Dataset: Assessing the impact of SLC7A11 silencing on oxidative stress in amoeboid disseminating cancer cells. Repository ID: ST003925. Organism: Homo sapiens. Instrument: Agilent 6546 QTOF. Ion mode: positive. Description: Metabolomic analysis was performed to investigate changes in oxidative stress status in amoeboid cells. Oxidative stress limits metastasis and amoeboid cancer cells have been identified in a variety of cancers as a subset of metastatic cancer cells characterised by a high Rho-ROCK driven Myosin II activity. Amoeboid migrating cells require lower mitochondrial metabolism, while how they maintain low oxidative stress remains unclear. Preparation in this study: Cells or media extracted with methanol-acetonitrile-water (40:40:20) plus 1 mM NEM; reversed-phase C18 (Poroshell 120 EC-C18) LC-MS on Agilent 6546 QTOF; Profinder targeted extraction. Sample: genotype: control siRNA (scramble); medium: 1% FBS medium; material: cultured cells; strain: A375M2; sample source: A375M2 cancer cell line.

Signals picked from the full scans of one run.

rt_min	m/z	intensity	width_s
3.56	357.248	1.2e4	5
3.56	493.981	9.7e3	6
3.56	730.235	9.4e3	5
3.56	155.117	8.5e3	6
3.56	324.058	8.4e3	3
3.56	250.092	8.3e3	9
3.56	368.022	7.7e3	5
3.56	293.194	7.0e3	7
3.56	169.133	5.7e3	6
3.56	370.052	4.9e3	9
3.56	766.055	4.5e3	5
3.57	369.248	2.5e4	4
3.57	542.067	2.4e4	4
3.57	343.233	1.9e4	5
3.57	152.056	1.8e4	5
3.57	126.055	1.8e4	6
3.57	523.997	1.7e4	7
3.57	524.056	1.3e4	4
3.57	200.932	1.1e4	6
3.57	110.060	1.1e4	6
3.57	141.065	1.1e4	4
3.57	150.077	9.5e3	4
3.57	444.030	8.7e3	4
3.57	110.071	8.6e3	4
3.57	119.035	8.2e3	5
3.57	466.012	7.9e3	5
3.57	884.040	7.3e3	5
3.57	487.993	7.2e3	5
3.57	862.059	7.2e3	5
3.57	766.036	7.1e3	6
3.57	101.059	6.8e3	5
3.57	565.965	6.1e3	5
3.57	314.962	5.7e3	4
3.57	806.053	5.7e3	5
3.57	465.983	5.6e3	5
3.57	170.117	5.0e3	5
3.57	296.953	4.9e3	4
3.59	641.147	2.5e4	5
3.59	313.222	1.5e4	5
3.59	252.170	1.1e4	6
3.59	611.923	8.5e3	9
3.59	281.124	8.2e3	7
3.59	828.035	7.4e3	5
3.59	195.112	5.2e3	7
3.59	100.075	4.7e3	5
3.59	146.165	4.5e3	4
3.61	589.941	2.0e4	8
3.61	583.926	1.2e4	12
3.61	158.117	5.8e3	8
3.61	129.078	5.8e3	7
3.61	685.111	5.7e3	4
3.61	605.908	5.6e3	15
3.62	150.054	1.5e4	6
3.62	162.112	1.4e4	8
3.62	561.943	1.0e4	12
3.62	731.882	4.5e3	7
3.64	209.128	1.2e4	13
3.64	102.127	1.0e4	8
3.66	169.096	1.9e4	6
3.66	214.154	1.5e4	6
3.66	115.122	9.0e3	6
3.66	462.841	5.5e3	5
3.67	202.179	2.4e4	7
3.67	200.974	1.3e4	10
3.67	272.159	1.1e4	12
3.67	102.091	8.4e3	8
3.67	294.142	4.6e3	11
3.69	524.190	1.3e4	7
3.69	229.154	1.1e4	7
3.69	314.207	7.2e3	8
3.71	178.992	6.3e3	10
3.71	420.900	5.9e3	8
3.72	224.906	1.2e4	42
3.72	362.874	6.6e3	21
3.72	178.085	5.2e3	5
3.72	348.939	4.9e3	9
3.74	241.154	1.2e4	12
3.74	248.148	5.2e3	8
3.76	136.931	1.6e4	44
3.76	170.080	1.1e4	9
3.76	106.065	6.6e3	7
3.79	312.894	6.5e3	40
3.79	203.052	6.4e3	25
3.79	242.927	5.9e3	30
3.81	124.999	1.3e4	15
3.81	440.860	1.2e4	45
3.82	202.924	2.0e4	158
3.82	130.049	9.8e3	10
3.82	120.953	5.8e3	17
3.84	264.898	1.9e4	34
3.84	462.843	1.0e4	38
3.84	162.049	9.6e3	20
3.84	334.875	6.3e3	26
3.84	420.855	6.1e3	43
3.84	384.856	5.9e3	18
3.84	923.009	4.7e3	37
3.86	118.086	8.5e3	26
3.86	356.857	6.5e3	22
3.87	331.996	7.3e3	14
3.87	221.018	6.1e3	19
